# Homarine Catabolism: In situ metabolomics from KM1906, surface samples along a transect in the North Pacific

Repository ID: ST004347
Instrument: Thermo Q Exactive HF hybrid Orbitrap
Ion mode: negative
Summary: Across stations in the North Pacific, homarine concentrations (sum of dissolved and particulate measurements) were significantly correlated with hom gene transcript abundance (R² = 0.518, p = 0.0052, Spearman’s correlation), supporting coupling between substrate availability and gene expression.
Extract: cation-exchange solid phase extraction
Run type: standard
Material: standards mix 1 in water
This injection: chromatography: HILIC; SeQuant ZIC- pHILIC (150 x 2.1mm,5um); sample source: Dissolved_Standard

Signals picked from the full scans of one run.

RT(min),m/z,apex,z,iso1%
12.17,271.105,1.0e6,-,-
12.17,101.060,7.6e5,-,-
12.19,106.040,2.2e6,-,-
12.19,134.046,1.0e6,-,-
12.19,109.040,8.4e5,-,-
12.19,83.024,5.2e5,-,-
12.23,135.944,7.5e6,-,-
12.23,116.927,1.1e6,-,-
12.23,73.028,7.6e5,-,-
12.25,61.987,1.7e6,-,-
12.26,117.018,2.8e6,1,5
12.30,137.940,3.0e6,-,-
12.33,103.003,1.3e6,-,-
12.40,145.013,7.8e6,1,6
12.40,101.023,2.3e6,1,6
12.48,76.969,1.2e6,-,-
12.50,61.987,1.9e6,-,-
12.54,103.003,1.6e6,1,4
12.54,116.927,1.2e6,-,-
12.58,61.987,2.0e6,-,-
12.58,101.060,6.9e5,-,-
12.61,129.091,7.3e5,-,-
12.65,106.040,1.4e6,-,-
12.72,76.969,1.5e6,-,-
12.73,101.060,6.7e5,-,-
12.80,143.107,7.1e5,-,-
12.81,115.003,2.7e6,1,6
12.83,133.013,2.4e7,-,-
12.83,71.013,5.6e5,-,-
12.83,236.988,5.0e5,-,-
12.87,134.017,1.0e6,-,-
12.90,61.987,1.8e6,-,-
12.90,259.023,1.7e6,1,8
12.92,115.075,6.6e5,1,9
12.94,96.968,1.3e6,-,-
12.95,101.060,7.1e5,-,-
13.00,61.987,1.9e6,-,-
13.12,101.060,7.7e5,-,-
13.12,87.044,7.3e5,-,-
13.14,61.987,2.2e6,-,-
13.14,232.924,5.3e5,-,-
13.17,76.969,1.3e6,-,-
13.17,95.979,6.4e5,-,-
13.19,172.957,3.2e6,-,-
13.19,154.947,1.2e6,-,-
13.19,143.107,7.3e5,-,-
13.23,129.091,7.6e5,-,-
13.23,87.044,7.2e5,1,7
13.25,61.987,2.2e6,-,-
13.27,106.040,1.7e6,-,-
13.27,107.035,5.4e5,-,-
13.28,76.969,1.3e6,-,-
13.30,116.927,9.4e5,-,-
13.33,101.060,7.4e5,-,-
13.36,289.116,9.6e5,-,-
13.40,116.927,9.2e5,-,-
13.44,101.060,7.4e5,-,-
13.45,76.969,1.4e6,-,-
13.47,61.987,2.1e6,-,-
13.50,129.091,7.7e5,-,-
13.56,259.023,2.0e6,1,8
13.62,143.107,7.1e5,-,-
13.67,262.953,7.7e5,-,-
13.67,129.091,7.7e5,-,-
13.70,87.044,7.4e5,-,-
13.71,143.107,8.3e5,-,-
13.74,200.965,9.6e5,-,-
13.76,110.969,5.6e5,-,-
13.77,61.987,1.3e6,-,-
13.77,137.940,7.0e5,-,-
13.85,184.985,2.3e6,-,-
13.87,88.987,2.5e7,1,2
13.88,101.060,7.8e5,-,-
13.93,288.950,4.2e6,-,-
13.93,210.972,1.8e6,-,-
13.93,287.954,9.6e5,-,-
13.93,115.075,7.2e5,-,-
13.95,366.927,9.6e5,1,25
13.95,114.935,7.4e5,-,-
13.96,220.939,7.1e5,-,-
13.98,106.040,1.9e6,-,-
13.98,107.035,6.1e5,-,-
13.99,76.969,1.3e6,-,-
14.01,270.939,1.0e6,-,-
14.02,118.941,8.0e5,-,-
14.09,106.040,3.0e6,-,-
14.09,107.035,1.3e6,-,-
14.09,98.955,8.3e5,-,-
14.09,101.060,8.1e5,-,-
14.09,129.091,7.8e5,-,-
14.09,145.051,5.6e5,-,-
14.09,132.056,5.5e5,-,-
14.10,216.909,6.0e5,-,-
14.12,194.927,1.6e6,-,-
14.12,61.987,1.3e6,-,-
14.12,87.044,8.4e5,-,-
14.13,96.959,1.6e7,-,-
14.21,264.943,1.5e6,-,-
14.21,106.040,1.5e6,1,6
14.21,129.091,7.7e5,-,-
14.23,334.958,5.3e5,-,-
14.24,166.974,4.3e6,1,4
14.27,78.958,2.4e6,-,-
14.30,61.987,1.5e6,-,-
14.30,80.964,7.0e5,-,-
14.32,114.935,8.3e5,-,-
14.36,111.008,6.8e5,-,-
14.38,76.969,1.4e6,-,-
14.41,115.075,6.0e5,-,-
14.43,61.987,1.5e6,-,-
14.46,76.969,1.4e6,-,-
14.46,143.107,8.4e5,-,-
14.52,85.028,3.5e6,-,-
14.53,173.008,2.7e7,1,7
14.53,61.995,8.5e6,-,-
14.53,106.040,1.5e6,-,-
14.53,87.044,7.7e5,-,-
14.53,107.035,6.2e5,-,-
14.53,109.040,5.7e5,-,-
14.55,111.008,2.3e6,1,7
14.56,129.018,9.0e6,1,5
14.56,101.060,8.0e5,-,-
14.56,115.075,6.9e5,-,-
14.59,143.107,7.4e5,-,-
14.64,116.927,1.2e6,-,-
14.66,61.987,1.3e6,-,-
14.72,106.040,1.3e6,1,6
14.73,87.044,7.8e5,-,-
14.73,109.040,5.0e5,-,-
14.78,76.969,1.3e6,-,-
14.81,61.987,1.5e6,-,-
14.82,306.857,1.1e6,-,-
14.82,308.855,7.2e5,-,-
14.82,311.856,7.0e5,-,-
14.84,310.855,1.2e6,-,-
14.84,129.091,8.2e5,-,-
14.84,143.107,7.7e5,-,-
14.84,115.075,7.2e5,-,-
14.84,314.858,6.7e5,-,-
14.85,240.871,1.5e6,-,-
14.87,312.856,1.7e6,-,-
14.87,238.870,1.0e6,-,-
14.87,390.833,5.7e5,-,-
14.88,234.872,9.8e5,-,-
14.88,101.060,7.7e5,-,-
14.88,239.871,6.3e5,-,-
14.88,242.873,5.9e5,-,-
14.88,236.870,5.7e5,-,-
14.88,156.894,5.5e5,-,-
14.90,237.871,1.1e6,-,-
14.93,309.856,1.1e6,-,-
14.95,162.893,8.4e5,-,-
14.96,106.040,2.0e6,-,-
14.96,107.035,7.4e5,-,-
14.96,159.893,5.6e5,-,-
14.98,61.987,1.4e6,-,-
14.99,160.892,6.9e5,-,-
15.01,76.969,1.3e6,-,-
15.02,294.994,8.4e5,-,-
15.02,111.008,5.1e5,-,-
15.04,143.107,7.5e5,-,-
15.05,191.019,8.8e6,1,7
15.12,76.969,1.3e6,-,-
15.12,101.060,8.3e5,-,-
15.12,96.959,7.0e5,-,-
15.15,61.987,1.4e6,-,-
15.16,106.040,1.5e6,-,-
15.21,76.969,1.3e6,-,-
15.25,61.987,1.4e6,-,-
15.27,106.040,1.8e6,1,6
15.27,109.040,6.7e5,-,-
15.27,107.035,6.2e5,-,-
15.33,101.060,7.8e5,-,-
15.35,61.987,1.4e6,-,-
15.39,85.028,5.0e5,-,-
15.41,129.018,1.2e6,1,7
15.53,96.959,6.6e5,-,-
15.55,101.060,9.2e5,1,8
15.56,61.987,1.4e6,-,-
15.58,195.905,7.4e5,-,-
15.58,117.928,5.6e5,-,-
15.59,194.905,4.6e6,-,-
15.61,116.927,4.5e6,-,-
15.64,61.987,1.5e6,-,-
15.69,272.883,1.7e6,-,-
15.73,76.969,1.4e6,-,-
15.75,101.060,8.8e5,-,-
15.79,129.091,8.4e5,-,-
15.85,101.060,8.1e5,-,-
15.87,129.091,7.2e5,-,-
15.90,106.040,2.7e6,-,-
15.90,107.035,8.1e5,-,-
15.90,109.040,6.7e5,-,-
15.90,83.024,5.3e5,-,-
15.92,61.987,1.3e6,-,-
15.95,143.107,7.8e5,-,-
15.96,115.075,7.2e5,-,-
16.02,96.959,5.6e5,-,-
16.02,185.154,5.1e5,-,-
16.04,101.060,8.6e5,-,-
16.12,101.060,7.6e5,-,-
16.18,114.935,8.4e5,-,-
16.21,61.987,1.3e6,-,-
16.22,107.035,8.2e5,-,-
16.24,83.024,7.2e5,-,-
16.28,106.040,2.5e6,1,6
16.28,107.035,8.2e5,-,-
16.28,115.075,7.4e5,-,-
16.28,91.029,5.3e5,-,-
16.30,76.969,1.4e6,-,-
16.30,109.040,8.4e5,-,-
16.30,132.056,5.3e5,-,-
16.33,87.044,8.4e5,-,-
16.35,61.987,1.4e6,-,-
16.36,129.091,8.5e5,-,-
16.38,101.060,8.6e5,-,-
16.38,143.107,8.5e5,-,-
16.48,76.969,1.3e6,-,-
16.61,106.040,1.9e6,-,-
16.61,129.091,8.1e5,-,-
16.61,107.035,8.0e5,-,-
16.64,101.060,8.3e5,-,-
16.64,87.044,8.3e5,-,-
16.65,152.985,5.2e5,-,-
16.70,61.987,1.4e6,-,-
16.75,106.040,1.8e6,-,-
16.75,107.035,6.6e5,-,-
16.76,101.060,8.6e5,-,-
16.85,61.987,1.3e6,-,-
16.90,196.976,8.3e5,-,-
16.99,83.024,5.9e5,-,-
17.01,61.987,1.4e6,-,-
17.01,115.075,7.6e5,-,-
17.08,106.040,4.0e6,-,-
17.08,83.024,1.3e6,-,-
17.08,107.035,1.1e6,-,-
17.08,109.040,1.1e6,-,-
17.08,143.107,8.5e5,-,-
17.08,145.051,6.7e5,-,-
17.08,91.029,6.3e5,-,-
17.08,68.013,5.8e5,-,-
17.08,65.013,5.3e5,-,-
17.13,133.013,6.3e5,-,-
17.14,76.969,1.4e6,-,-
17.14,87.044,8.9e5,-,-
17.16,101.060,8.0e5,-,-
17.21,61.987,1.5e6,-,-
17.27,76.969,1.4e6,-,-
17.28,115.075,7.7e5,-,-
17.31,129.091,8.0e5,-,-
17.41,106.040,3.4e6,-,-
17.41,109.040,1.2e6,-,-
17.41,107.035,1.0e6,-,-
17.41,83.024,9.8e5,-,-
17.41,132.056,6.9e5,-,-
17.41,145.051,5.4e5,-,-
17.41,68.013,5.0e5,-,-
17.50,143.107,8.3e5,-,-
17.53,135.944,8.3e6,-,-
17.53,137.940,3.2e6,-,-
17.53,61.987,1.4e6,-,-
17.53,129.091,8.0e5,-,-
17.53,109.941,5.5e5,-,-
17.54,78.958,5.3e5,-,-
17.56,238.892,1.3e7,-,-
17.56,158.925,1.4e6,-,-
17.56,260.874,9.7e5,-,-
17.57,118.941,1.7e6,-,-
17.59,101.060,8.7e5,-,-
17.60,96.959,1.5e6,-,-
17.73,129.091,7.4e5,-,-
17.73,115.075,7.0e5,1,12
17.79,101.060,8.6e5,1,7
17.82,61.987,1.3e6,-,-
17.82,95.979,7.0e5,-,-
17.90,61.987,1.4e6,-,-
17.91,143.107,8.3e5,-,-
17.94,76.969,1.4e6,-,-
18.00,129.091,8.2e5,-,-
18.03,106.040,2.9e6,-,-
18.03,107.035,1.0e6,-,-
18.03,109.040,9.3e5,-,-
18.03,83.024,7.3e5,-,-
18.03,132.056,6.4e5,-,-
18.07,101.060,8.5e5,-,-
18.10,76.969,1.3e6,-,-
18.13,129.091,7.6e5,-,-
18.16,116.927,1.5e6,-,-
18.16,115.075,7.4e5,-,-
18.17,87.044,8.4e5,-,-
18.17,133.013,6.6e5,-,-
18.22,115.075,7.2e5,-,-
18.28,83.024,5.7e5,-,-
18.33,76.969,1.5e6,-,-
18.33,101.060,8.5e5,1,7
18.36,143.107,8.7e5,-,-
18.37,95.979,6.3e5,-,-
18.42,61.987,1.4e6,-,-
18.46,83.024,9.4e5,-,-
18.51,133.013,6.8e5,-,-
18.53,87.044,8.0e5,-,-
18.65,80.964,6.8e5,-,-
18.68,116.927,1.4e6,-,-
18.71,76.969,1.4e6,-,-
18.71,115.075,7.8e5,-,-
18.72,107.035,1.9e6,-,-
18.72,83.024,1.3e6,-,-
18.77,61.987,1.5e6,-,-
18.77,132.056,1.1e6,-,-
18.77,145.051,7.6e5,-,-
18.82,129.091,8.5e5,-,-
18.83,184.937,5.2e5,-,-
18.85,106.040,6.3e6,1,5
18.85,109.040,2.0e6,1,6
18.85,107.035,2.0e6,-,-
18.85,83.024,1.9e6,-,-
18.85,68.013,8.5e5,-,-
18.85,87.044,8.3e5,-,-
18.85,92.024,8.3e5,-,-
18.85,136.051,7.1e5,-,-
18.85,148.051,6.6e5,-,-
18.85,65.013,6.1e5,-,-
18.85,122.035,6.0e5,-,-
18.85,82.029,5.4e5,-,-
18.85,134.035,5.2e5,-,-
18.85,131.035,5.0e5,-,-
18.86,61.996,7.8e5,-,-
18.95,61.987,1.4e6,-,-
19.00,173.104,6.3e5,-,-
19.03,101.060,7.8e5,-,-
19.08,116.927,1.2e6,-,-
19.12,115.075,6.7e5,-,-
19.14,116.927,1.4e6,-,-
19.15,76.969,1.5e6,-,-
19.15,61.987,1.4e6,-,-
19.15,101.060,8.5e5,-,-
19.17,95.979,7.2e5,-,-
19.18,129.091,8.5e5,-,-
19.37,115.075,7.2e5,-,-
19.41,116.927,1.2e6,-,-
19.46,109.040,1.5e6,-,-
19.46,83.024,1.5e6,-,-
19.46,65.013,5.2e5,-,-
19.46,122.035,4.9e5,-,-
19.49,129.091,8.0e5,-,-
19.58,76.969,1.7e6,-,-
19.58,61.987,1.3e6,-,-
19.58,116.927,1.2e6,-,-
19.58,101.060,9.1e5,-,-
19.58,95.979,7.3e5,-,-
19.73,61.987,1.3e6,-,-
19.76,73.028,7.2e5,-,-
19.78,109.040,1.3e6,1,6
19.78,87.044,8.9e5,-,-
19.80,76.969,1.5e6,-,-
19.83,61.987,1.8e6,-,-
19.83,132.056,1.0e6,-,-
19.83,115.075,7.3e5,-,-
19.84,76.969,1.5e6,-,-
19.87,129.091,8.3e5,-,-
20.04,133.013,7.1e5,-,-
20.05,109.040,1.0e6,-,-
20.09,116.927,1.4e6,-,-
20.13,101.060,8.7e5,-,-
20.13,133.013,6.5e5,-,-
20.18,61.987,1.5e6,-,-
20.18,109.040,1.4e6,-,-
20.18,83.024,1.3e6,-,-
20.18,68.013,6.5e5,-,-
20.18,145.051,6.0e5,-,-
20.24,73.028,7.0e5,-,-
20.25,61.987,1.5e6,-,-
20.25,116.927,1.3e6,-,-
20.25,143.107,8.6e5,-,-
20.25,115.075,7.4e5,-,-
20.33,65.013,7.0e5,-,-
20.33,92.024,6.0e5,-,-
20.33,66.009,5.0e5,-,-
20.33,96.976,5.0e5,-,-
20.42,109.040,1.8e6,-,-
20.42,83.024,1.5e6,-,-
20.42,132.056,1.1e6,-,-
20.42,91.029,9.0e5,-,-
20.42,122.035,6.5e5,-,-
20.44,145.051,7.4e5,-,-
20.51,76.969,1.4e6,-,-
20.53,61.987,1.5e6,-,-
20.58,101.060,8.8e5,-,-
20.59,132.056,9.6e5,-,-
20.59,131.035,5.3e5,-,-
20.59,122.035,5.0e5,-,-
20.61,61.987,1.7e6,-,-
20.61,116.927,1.3e6,-,-
20.67,115.075,8.2e5,-,-
20.73,133.013,7.8e5,-,-
20.74,61.987,1.6e6,-,-
20.76,109.040,1.5e6,1,7
20.76,132.056,1.0e6,-,-
20.76,145.051,8.0e5,-,-
20.76,122.035,5.1e5,-,-
